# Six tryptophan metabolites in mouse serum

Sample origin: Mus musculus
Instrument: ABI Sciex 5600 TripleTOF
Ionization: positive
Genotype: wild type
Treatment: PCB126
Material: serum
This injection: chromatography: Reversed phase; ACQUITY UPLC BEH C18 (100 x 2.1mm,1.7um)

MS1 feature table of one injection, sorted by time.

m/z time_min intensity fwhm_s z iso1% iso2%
482.332 4.87 3.0e2 29 - - -
629.432 4.87 3.0e2 12 - - -
231.159 4.87 2.5e2 164 - - -
171.993 4.87 2.4e2 45 - - -
193.929 4.87 2.1e2 19 - - -
579.411 4.87 2.1e2 33 - - -
613.413 4.87 2.1e2 10 - - -
371.318 4.87 2.1e2 48 - - -
110.961 4.87 2.0e2 24 - - -
348.071 4.87 2.0e2 31 - - -
171.063 4.87 1.9e2 12 - - -
455.306 4.87 1.6e2 26 - - -
520.340 4.87 1.5e2 36 - - -
148.932 4.87 1.4e2 21 - - -
253.105 4.91 1.4e3 10 - - -
286.137 4.91 9.1e2 17 - - -
307.117 4.91 4.7e2 17 - - -
195.101 4.91 3.6e2 21 - - -
263.141 4.91 3.1e2 21 - - -
327.143 4.91 2.8e2 26 - - -
403.229 4.91 2.0e2 36 - - -
172.957 4.91 1.2e2 40 - - -
126.966 4.95 2.1e2 29 - - -
543.399 4.95 1.4e2 19 - - -
211.094 4.99 1.5e3 10 - - -
268.152 4.99 5.8e2 7 - - -
698.476 4.99 2.2e2 21 - - -
257.101 5.03 1.6e3 7 - - -
217.107 5.03 1.5e3 10 - - -
144.102 5.03 9.7e2 14 - - -
125.106 5.03 7.9e2 7 - - -
396.263 5.03 5.6e2 43 - - -
463.327 5.03 3.9e2 19 - - -
556.369 5.03 3.4e2 14 - - -
432.265 5.03 2.8e2 100 - - -
487.289 5.03 2.7e2 64 - - -
523.345 5.03 2.6e2 33 - - -
332.134 5.03 2.5e2 14 - - -
195.913 5.03 2.0e2 69 - - -
657.431 5.03 2.0e2 14 - - -
365.252 5.03 1.9e2 26 - - -
581.355 5.03 1.8e2 26 - - -
256.121 5.03 1.8e2 19 - - -
158.154 5.03 1.8e2 33 - - -
460.260 5.03 1.8e2 31 - - -
308.208 5.03 1.7e2 43 - - -
540.378 5.03 1.7e2 14 - - -
244.123 5.03 1.6e2 24 - - -
640.436 5.03 1.5e2 26 - - -
123.964 5.03 1.2e2 10 - - -
407.189 5.07 1.2e3 10 - - -
586.417 5.07 7.0e2 12 - - -
619.363 5.07 6.4e2 10 - - -
274.171 5.07 5.9e2 33 - - -
358.200 5.07 5.8e2 26 - - -
345.188 5.07 4.6e2 36 - - -
497.333 5.07 3.9e2 10 - - -
597.421 5.07 3.3e2 33 - - -
534.333 5.07 3.2e2 24 - - -
465.306 5.07 2.9e2 24 - - -
259.115 5.07 2.9e2 36 - - -
556.407 5.07 2.6e2 29 - - -
548.350 5.07 2.6e2 62 - - -
116.071 5.07 2.3e2 86 - - -
241.882 5.07 2.3e2 7 - - -
131.968 5.07 2.3e2 33 - - -
193.925 5.07 2.2e2 40 - - -
293.856 5.07 2.2e2 12 - - -
163.077 5.07 2.0e2 29 - - -
365.217 5.07 1.3e2 14 - - -
255.088 5.15 8.0e2 10 - - -
245.136 5.19 1.7e3 14 - - -
207.063 5.19 7.7e2 14 - - -
352.237 5.19 2.4e2 48 - - -
319.212 5.19 1.7e2 31 - - -
484.118 5.19 1.1e2 14 - - -
481.338 5.23 2.9e2 21 - - -
611.364 5.23 1.9e2 21 - - -
269.101 5.23 1.7e2 26 - - -
245.099 5.23 1.2e2 12 - - -
621.417 5.27 6.0e2 21 - - -
448.297 5.27 3.9e2 69 - - -
258.887 5.27 2.9e2 83 - - -
440.322 5.27 2.7e2 67 - - -
215.091 5.27 2.7e2 52 - - -
137.964 5.27 1.8e2 24 - - -
56.942 5.27 1.6e2 21 - - -
99.969 5.27 1.6e2 26 - - -
267.122 5.27 1.3e2 12 - - -
315.142 5.31 3.7e2 17 - - -
314.165 5.31 1.9e2 43 - - -
301.076 5.31 1.5e2 14 - - -
357.152 5.31 1.2e2 59 - - -
128.951 5.35 5.4e2 62 - - -
561.361 5.35 3.1e2 33 - - -
716.523 5.35 2.7e2 21 - - -
629.434 5.35 1.9e2 36 - - -
772.514 5.35 1.9e2 38 - - -
241.105 5.39 1.9e3 10 - - -
183.101 5.39 9.1e2 12 - - -
255.059 5.39 3.8e2 19 - - -
728.494 5.39 3.5e2 21 - - -
333.151 5.39 3.3e2 19 - - -
114.970 5.39 2.8e2 105 - - -
707.455 5.39 2.5e2 31 - - -
595.404 5.39 1.8e2 10 - - -
365.216 5.39 1.7e2 17 - - -
139.964 5.39 1.4e2 19 - - -
383.145 5.43 1.3e3 10 - - -
683.458 5.43 1.0e3 124 - - -
338.222 5.43 3.8e2 69 - - -
500.379 5.43 3.8e2 83 - - -
403.233 5.43 3.7e2 17 - - -
208.944 5.43 3.6e2 100 - - -
126.967 5.43 3.4e2 38 - - -
225.111 5.43 3.0e2 14 - - -
558.426 5.43 2.8e2 19 - - -
598.423 5.43 2.8e2 26 - - -
275.890 5.43 2.6e2 57 - - -
554.363 5.43 2.2e2 67 - - -
200.098 5.43 1.9e2 62 - - -
229.103 5.43 1.8e2 29 - - -
77.998 5.43 1.8e2 29 - - -
461.271 5.43 1.5e2 33 - - -
757.530 5.47 5.6e2 12 - - -
639.429 5.47 5.6e2 24 - - -
346.198 5.47 4.4e2 14 - - -
385.142 5.47 4.4e2 12 - - -
671.449 5.47 4.2e2 14 1 69 -
597.423 5.47 4.1e2 19 - - -
614.413 5.47 3.9e2 12 - - -
412.290 5.47 3.4e2 26 - - -
287.147 5.47 3.1e2 55 - - -
633.385 5.47 2.8e2 33 - - -
626.412 5.47 2.8e2 24 - - -
307.587 5.47 2.7e2 45 - - -
275.166 5.47 2.7e2 26 - - -
115.963 5.47 2.0e2 36 - - -
377.253 5.47 1.8e2 67 - - -
194.081 5.51 2.1e3 7 - - -
213.075 5.51 2.1e2 17 - - -
568.374 5.51 2.1e2 17 - - -
129.054 5.51 1.8e2 14 - - -
416.229 5.55 6.3e2 12 - - -
283.116 5.55 6.2e2 10 - - -
299.111 5.59 3.1e2 57 - - -
184.984 5.59 1.4e2 12 - - -
271.117 5.62 1.9e3 10 - - -
132.101 5.62 6.9e2 7 - - -
442.338 5.62 4.6e2 19 - - -
481.332 5.62 4.6e2 10 - - -
396.266 5.62 4.4e2 12 - - -
465.307 5.62 4.2e2 17 - - -
540.347 5.62 3.7e2 14 - - -
272.155 5.62 3.2e2 105 - - -
785.527 5.62 2.9e2 12 - - -
482.338 5.62 2.6e2 12 - - -
207.101 5.62 2.6e2 17 - - -
223.095 5.62 2.5e2 10 - - -
655.465 5.62 2.1e2 17 - - -
433.113 5.66 6.9e2 12 - - -
302.196 5.66 4.1e2 7 - - -
316.061 5.70 1.0e3 19 - - -
287.145 5.70 3.2e2 55 - - -
554.357 5.70 2.2e2 17 - - -
859.316 5.74 1.6e3 7 - - -
541.579 5.74 1.4e3 7 - - -
153.090 5.78 1.6e3 7 - - -
512.353 5.78 1.0e3 31 - - -
598.387 5.78 6.6e2 14 - - -
523.348 5.78 5.8e2 21 - - -
451.292 5.78 3.4e2 48 - - -
637.453 5.78 3.1e2 33 - - -
158.154 5.78 2.6e2 24 - - -
382.281 5.78 2.4e2 21 - - -
498.364 5.78 2.4e2 78 - - -
131.966 5.78 2.1e2 19 - - -
484.352 5.82 1.1e3 64 - - -
612.404 5.82 7.5e2 12 - - -
658.480 5.82 6.4e2 21 - - -
517.296 5.82 6.2e2 24 - - -
700.492 5.82 6.0e2 12 - - -
216.128 5.82 5.8e2 14 - - -
410.280 5.82 5.3e2 19 - - -
56.012 5.82 2.3e2 173 - - -
772.517 5.82 2.0e2 21 - - -
195.911 5.82 1.4e2 14 - - -
227.088 5.86 1.3e3 12 - - -
225.110 5.90 2.0e3 7 - - -
375.192 5.98 4.1e2 12 - - -
548.349 5.98 2.9e2 10 - - -
258.139 5.98 2.9e2 140 - - -
487.287 5.98 2.5e2 21 - - -
61.007 5.98 2.4e2 83 - - -
55.010 5.98 2.4e2 29 - - -
713.502 5.98 2.3e2 14 - - -
314.166 5.98 1.9e2 17 - - -
327.143 5.98 1.8e2 14 - - -
616.462 5.98 1.6e2 36 - - -
525.328 5.98 1.6e2 36 - - -
